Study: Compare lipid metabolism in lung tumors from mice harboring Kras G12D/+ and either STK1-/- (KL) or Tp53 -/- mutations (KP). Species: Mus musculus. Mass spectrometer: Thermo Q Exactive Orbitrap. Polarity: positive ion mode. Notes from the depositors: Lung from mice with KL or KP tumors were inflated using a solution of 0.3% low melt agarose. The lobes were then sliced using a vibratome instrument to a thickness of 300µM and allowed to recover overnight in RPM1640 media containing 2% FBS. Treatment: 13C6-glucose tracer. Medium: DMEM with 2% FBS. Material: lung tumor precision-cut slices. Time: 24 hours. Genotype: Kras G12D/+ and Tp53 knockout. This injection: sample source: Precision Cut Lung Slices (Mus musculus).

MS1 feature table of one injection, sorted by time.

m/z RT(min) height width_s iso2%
788.677 12.30 8.3e5 7 -
790.559 12.31 7.2e6 70 -
1513.133 12.31 4.3e6 6 -
1557.194 12.31 3.2e6 3 -
1508.163 12.31 2.9e6 4 -
970.785 12.31 2.3e6 15 -
1477.082 12.31 2.0e6 6 -
704.578 12.31 1.4e6 16 -
522.525 12.31 1.3e6 4 -
1500.080 12.31 1.2e6 8 -
730.575 12.31 4.7e6 8 -
1554.181 12.31 3.8e6 6 43
1510.170 12.31 1.5e6 4 -
978.830 12.31 1.2e6 15 -
788.544 12.31 1.0e6 10 -
773.528 12.31 1.0e6 6 -
1516.145 12.31 9.3e5 8 -
609.523 12.31 9.3e5 8 -
1472.095 12.31 7.7e5 3 -
605.550 12.31 7.1e5 9 -
531.462 12.31 6.4e5 5 -
688.527 12.32 2.0e6 7 -
521.456 12.32 1.3e6 5 -
972.793 12.32 7.8e5 7 -
909.773 12.32 7.0e5 9 -
827.656 12.33 9.6e5 8 -
836.544 12.33 8.7e5 10 -
697.592 12.33 7.8e5 10 -
755.569 12.34 4.4e6 5 -
866.799 12.34 3.5e6 22 -
1594.178 12.34 2.7e6 4 -
798.600 12.34 2.7e6 6 -
1568.164 12.34 2.0e6 5 -
733.594 12.34 2.0e6 6 -
1552.127 12.34 1.8e6 4 -
840.622 12.34 1.6e6 3 -
1539.151 12.34 1.2e6 7 -
806.641 12.34 1.1e6 4 -
1564.211 12.34 7.8e5 4 -
1561.140 12.34 7.6e5 4 -
877.796 12.34 7.6e5 12 -
1507.138 12.34 7.3e5 5 -
926.808 12.34 6.5e5 10 -
1549.187 12.35 3.3e6 7 -
1516.074 12.35 1.2e6 6 -
1511.085 12.35 6.6e5 2 -
862.785 12.36 4.3e6 22 32
814.535 12.36 1.9e6 5 -
802.626 12.36 1.8e6 4 -
856.582 12.36 1.5e6 4 -
1542.089 12.36 1.2e6 3 80
651.510 12.36 7.1e5 6 -
865.796 12.37 5.6e6 22 -
552.535 12.37 2.5e6 5 -
731.692 12.37 2.5e6 10 -
1584.100 12.37 1.7e6 3 74
633.519 12.37 1.7e6 3 -
800.559 12.37 1.6e6 4 -
704.559 12.37 1.5e6 5 -
778.565 12.37 1.4e6 6 -
801.611 12.37 1.3e6 4 -
1530.133 12.37 1.3e6 3 -
1580.201 12.37 1.2e6 8 -
1626.150 12.37 1.0e6 4 -
680.525 12.37 9.8e5 4 -
1565.163 12.37 8.9e5 6 -
1607.213 12.37 7.0e5 4 -
956.836 12.37 6.6e5 5 -
1604.199 12.37 6.5e5 4 -
745.621 12.38 6.2e6 5 12
732.590 12.38 3.9e6 7 -
1570.178 12.38 3.7e6 10 -
1550.191 12.38 3.1e6 8 -
804.591 12.38 2.4e6 5 -
1644.193 12.38 2.1e6 4 -
651.535 12.38 2.0e6 5 -
1526.115 12.38 1.3e6 4 -
630.509 12.38 1.1e6 5 -
875.709 12.38 7.4e5 5 -
534.524 12.38 3.7e6 5 -
1337.867 12.38 3.5e6 9 -
1602.147 12.38 2.7e6 4 69
1518.087 12.38 1.8e6 7 57
906.821 12.38 1.7e6 15 -
1311.851 12.38 1.7e6 5 -
1560.097 12.39 4.6e6 4 32
1544.162 12.39 3.9e6 4 99
832.582 12.39 3.7e6 5 -
1583.164 12.39 1.8e6 6 -
1529.129 12.39 1.7e6 5 -
798.639 12.39 1.4e6 10 -
553.538 12.39 1.3e6 4 -
818.626 12.39 1.1e6 3 -
1505.129 12.39 1.0e6 5 -
776.616 12.39 9.1e5 4 -
1623.204 12.40 7.3e6 5 40
1620.195 12.40 6.4e6 5 68
1503.118 12.40 1.7e6 4 -
1354.894 12.40 9.8e5 2 -
822.626 12.40 9.4e5 5 -
864.684 12.40 7.7e5 5 -
783.606 12.40 7.4e5 4 -
1486.159 12.40 7.4e5 3 -
627.535 12.41 5.9e6 7 17
790.536 12.41 4.5e6 8 -
820.620 12.41 3.8e6 18 -
1552.167 12.41 1.6e6 4 -
825.650 12.41 8.1e5 6 -
780.590 12.42 7.1e6 6 -
1338.871 12.42 2.7e6 9 -
793.623 12.42 2.7e6 8 -
1492.074 12.42 1.6e6 7 -
1584.167 12.42 1.4e6 4 -
1542.121 12.42 7.4e5 4 -
824.647 12.42 7.0e5 5 -
1537.189 12.43 1.6e6 9 44
799.644 12.43 1.4e6 8 -
1604.218 12.43 1.1e6 3 -
609.519 12.43 1.0e6 6 -
1488.173 12.43 7.4e5 2 -
1572.191 12.44 5.7e6 7 76
1453.141 12.44 4.0e6 9 -
1478.154 12.44 3.6e6 6 51
1466.152 12.44 2.8e6 7 57
724.593 12.44 2.5e6 4 -
860.616 12.44 1.9e6 7 -
773.614 12.44 1.4e6 7 -
1533.150 12.44 1.1e6 6 -
1506.089 12.44 8.7e5 5 -
1442.096 12.44 7.6e5 6 -
803.658 12.44 7.6e5 3 -
819.630 12.44 6.2e5 8 -
728.607 12.45 3.3e6 6 -
1502.114 12.45 1.7e6 12 -
732.622 12.45 1.4e6 5 -
801.651 12.45 1.2e6 8 -
903.037 12.45 1.1e6 5 -
1445.116 12.45 6.3e5 4 -
1462.121 12.45 4.8e6 5 72
606.509 12.45 1.3e6 6 -
726.600 12.46 2.5e6 6 -
1444.072 12.46 1.3e6 6 -
818.569 12.46 1.2e6 7 -
1507.094 12.46 1.0e6 6 -
512.197 12.46 9.9e5 7 -
1482.090 12.46 7.0e5 4 -
603.507 12.46 6.5e5 5 -
1420.074 12.46 6.2e5 3 -
1452.137 12.47 4.7e6 8 -
603.535 12.47 2.9e6 10 -
582.509 12.47 2.7e6 7 -
730.614 12.47 2.4e6 7 -
725.597 12.47 1.5e6 5 -
757.594 12.47 1.2e6 7 -
779.578 12.47 1.2e6 6 -
819.573 12.47 1.0e6 4 -
889.642 12.47 8.6e5 7 -
1489.139 12.48 3.1e6 10 -
547.472 12.48 2.4e6 8 -
585.519 12.48 2.1e6 6 -
550.482 12.48 1.6e6 6 -
1394.095 12.48 1.1e6 4 94
765.680 12.48 1.1e6 9 -
886.632 12.48 1.0e6 16 -
874.785 12.48 8.2e5 3 -
607.513 12.48 6.7e5 5 -
1454.147 12.49 2.9e6 10 -
714.544 12.49 2.2e6 5 -
1481.166 12.49 2.0e6 15 -
1527.222 12.49 9.6e5 4 -
1421.079 12.49 8.7e5 3 -
831.635 12.49 8.1e5 5 -
844.585 12.49 7.5e5 5 -
833.779 12.49 7.4e5 9 -
728.560 12.50 4.8e6 6 -
769.593 12.50 3.4e6 10 -
538.539 12.50 1.9e6 5 -
756.590 12.50 1.6e6 9 -
771.636 12.50 1.4e6 7 -
890.646 12.50 6.4e5 5 -
767.686 12.51 2.2e6 11 34
1554.188 12.51 1.2e6 2 -
583.512 12.51 1.2e6 6 -
1492.163 12.51 8.8e5 8 -
806.606 12.51 8.3e5 13 -
782.606 12.52 3.1e6 5 -
1455.150 12.52 2.5e6 10 45
659.535 12.52 2.3e6 5 -
1512.137 12.52 1.2e6 8 -
734.636 12.52 1.1e6 4 -
1559.208 12.52 6.4e5 3 -
797.579 12.52 5.4e6 5 18
537.535 12.52 3.7e6 7 -
1497.199 12.52 2.0e6 5 110
735.640 12.52 1.1e6 6 -
847.690 12.52 1.1e6 5 -
731.628 12.52 1.0e6 3 -
728.617 12.52 7.5e5 6 -
1494.182 12.52 7.5e5 5 82
818.589 12.52 7.4e5 18 -
742.573 12.53 6.0e6 8 -
678.544 12.53 3.5e6 6 -
844.606 12.53 2.1e6 14 -
764.676 12.53 1.7e6 9 -
730.624 12.53 1.2e6 6 -
733.634 12.53 1.1e6 5 -
867.648 12.53 8.9e5 16 -
815.776 12.53 8.7e5 8 -
772.641 12.53 7.8e5 7 -
757.555 12.53 7.3e5 12 -
858.599 12.53 6.2e5 4 -
656.525 12.54 3.7e6 5 -
764.560 12.54 2.5e6 7 -
684.203 12.55 5.9e6 5 33
730.540 12.55 3.4e6 5 -
778.575 12.55 1.8e6 10 -
1514.193 12.55 7.3e5 7 -
1420.111 12.56 1.7e6 5 -
778.628 12.56 1.4e6 8 -
1446.086 12.56 1.2e6 10 -
826.677 12.56 1.1e6 6 -
1497.106 12.56 8.5e5 16 -
1464.173 12.57 2.6e6 5 50
1470.089 12.57 2.5e6 5 -
552.635 12.57 1.8e6 11 -
970.719 12.57 1.3e6 6 -
758.605 12.57 1.2e6 8 -
1426.064 12.57 8.0e5 6 88
905.818 12.58 7.1e6 29 -
1404.080 12.58 5.6e6 4 42
796.619 12.58 4.3e6 4 -
813.770 12.58 4.3e6 15 -
561.524 12.58 3.2e6 6 -
827.780 12.58 2.8e6 14 25
956.807 12.58 2.4e6 15 -
694.598 12.58 2.2e6 6 -
863.685 12.58 2.0e6 5 -
1462.159 12.58 1.6e6 6 -
1446.129 12.58 1.4e6 4 -
827.626 12.58 1.4e6 6 -
1482.170 12.58 1.3e6 14 -
1436.104 12.58 1.1e6 4 -
618.508 12.58 1.1e6 7 -
852.801 12.58 9.1e5 30 -
676.587 12.58 8.8e5 5 -
894.755 12.58 8.4e5 11 -
909.773 12.58 8.3e5 12 -
821.742 12.58 7.9e5 14 -
549.488 12.58 7.6e5 10 -
616.501 12.58 7.4e5 6 -
1471.133 12.58 7.1e5 4 -
790.575 12.58 6.9e5 12 -
718.542 12.59 3.6e6 7 -
910.822 12.59 2.8e6 20 -
824.770 12.59 1.8e6 8 -
850.786 12.59 1.4e6 15 -
797.653 12.59 5.8e6 6 18
756.634 12.59 4.1e6 7 24
1454.096 12.59 3.3e6 5 62
870.622 12.59 2.3e6 19 -
1448.141 12.59 1.5e6 4 -
802.574 12.59 9.7e5 7 -
1496.144 12.59 9.1e5 7 -
891.811 12.59 7.1e5 13 -
1325.867 12.59 6.8e5 7 -
540.504 12.60 5.6e6 4 -
635.535 12.60 5.1e6 7 -
849.764 12.60 4.9e6 23 -
575.540 12.60 3.1e6 5 -
836.543 12.60 1.3e6 18 -
660.540 12.60 1.2e6 12 -
1472.143 12.60 8.3e5 5 -
854.799 12.60 8.2e5 14 -
615.498 12.61 1.3e6 6 -
554.551 12.61 1.2e6 4 -
1457.110 12.61 1.0e6 9 -
748.641 12.61 8.9e5 7 -
808.621 12.61 7.0e5 4 -
974.817 12.62 3.4e6 23 -
957.810 12.62 1.8e6 14 -
1472.100 12.62 1.2e6 9 41
832.775 12.62 1.2e6 16 -
949.795 12.62 1.1e6 17 -
1449.145 12.62 1.1e6 5 -
763.655 12.62 9.2e5 3 -
905.757 12.62 8.6e5 10 -
708.572 12.62 8.6e5 6 -
1490.189 12.62 8.2e5 5 -
693.527 12.62 7.3e5 3 -
1313.867 12.62 6.2e5 3 -
611.535 12.63 5.5e6 6 -
817.633 12.63 4.5e6 13 -
745.669 12.63 4.0e6 21 -
573.488 12.63 3.3e6 7 -
812.544 12.63 2.4e6 37 -
911.825 12.63 1.8e6 18 -
848.616 12.63 1.7e6 6 -
1478.096 12.63 1.6e6 5 -
928.813 12.63 1.3e6 13 -
875.710 12.63 1.3e6 10 -
884.770 12.63 1.2e6 12 -
689.514 12.63 1.1e6 5 -
1175.814 12.63 9.5e5 3 -
862.632 12.64 4.0e6 16 -
955.833 12.64 3.3e6 20 -
865.642 12.64 2.5e6 8 -
607.391 12.64 1.9e6 4 -
908.797 12.64 1.8e6 19 -
799.544 12.64 1.5e6 7 -
563.540 12.64 1.2e6 5 -
835.669 12.64 1.2e6 8 -
846.637 12.64 8.2e5 6 -
722.502 12.64 6.6e5 3 -
1342.928 12.65 4.5e6 4 38
576.498 12.65 2.2e6 6 -
806.569 12.65 2.2e6 10 -
591.498 12.65 1.0e6 5 -
629.550 12.65 7.3e5 6 -
779.567 12.65 4.8e6 3 -
707.568 12.65 3.1e6 5 -
685.435 12.65 1.9e6 5 -
1583.218 12.65 1.3e6 8 -
781.619 12.65 1.2e6 3 -
1552.112 12.65 1.1e6 4 -
1546.118 12.65 1.1e6 6 -
1522.162 12.65 9.6e5 3 -
857.778 12.65 7.2e5 7 -
1543.966 12.65 7.2e5 3 -
757.585 12.66 6.9e6 6 32
906.791 12.66 6.9e6 21 -
744.665 12.66 6.7e6 20 -
948.792 12.66 3.0e6 17 -
798.540 12.66 2.8e6 6 -
574.491 12.66 1.2e6 6 -
1108.772 12.66 1.2e6 6 -
936.750 12.66 1.1e6 8 -
1228.998 12.66 9.9e5 2 -
864.638 12.66 9.5e5 16 -
893.833 12.67 5.0e6 20 -
756.582 12.67 4.2e6 4 -
952.823 12.68 4.5e6 31 -
1538.153 12.68 2.0e6 5 -
1483.183 12.68 1.3e6 7 -
624.237 12.68 9.5e5 4 -
1466.147 12.68 8.7e5 3 -
964.780 12.68 7.1e5 7 -
1564.165 12.68 7.0e5 9 -
1542.962 12.68 6.7e5 5 -
1508.198 12.69 2.0e6 4 -
1464.135 12.69 8.8e5 5 -
1523.171 12.69 8.2e5 6 -
665.514 12.70 3.2e6 6 -
668.524 12.70 2.1e6 6 -
1528.111 12.70 2.0e6 6 92
1541.168 12.70 1.9e6 10 -
1134.788 12.70 1.6e6 5 -
647.503 12.70 1.0e6 8 -
1574.208 12.70 1.0e6 5 -
1496.159 12.70 9.5e5 5 -
690.506 12.70 8.7e5 4 -
687.496 12.70 8.4e5 5 -
723.564 12.71 6.1e6 5 11
824.616 12.71 5.7e6 7 -
1556.199 12.71 2.9e6 4 59
776.647 12.71 1.9e6 5 -
774.641 12.71 1.6e6 6 -
1511.210 12.71 1.4e6 6 -
895.839 12.71 1.2e6 20 -
1522.118 12.71 9.7e5 7 -
1565.169 12.71 8.1e5 10 -
781.664 12.71 7.2e5 5 -
800.616 12.72 6.4e6 10 -
775.645 12.72 2.0e6 6 -
777.651 12.72 2.0e6 5 64
771.630 12.72 2.0e6 7 -
773.638 12.72 1.7e6 5 -
800.556 12.72 1.6e6 7 -
788.543 12.72 1.2e6 17 -
1498.159 12.72 1.1e6 11 81
840.573 12.72 1.0e6 7 -
1484.186 12.72 8.9e5 8 -
755.568 12.72 6.1e6 4 -
781.584 12.72 3.5e6 7 -
820.586 12.72 2.0e6 7 -
816.588 12.72 1.2e6 8 -
1532.136 12.72 9.6e5 4 -
1546.160 12.72 7.4e5 5 -
823.668 12.72 7.0e5 8 -
817.701 12.72 6.2e5 10 -
1504.111 12.73 6.7e6 5 53
1490.151 12.73 9.5e5 7 -
716.595 12.73 7.5e5 7 -
797.718 12.73 6.4e5 3 -
774.540 12.74 6.5e6 7 -
821.625 12.74 6.1e6 8 -
787.590 12.74 2.0e6 5 -
690.543 12.74 1.2e6 7 -
1486.121 12.74 1.0e6 7 -
1493.164 12.74 8.0e5 6 -
1540.165 12.75 1.6e6 10 -
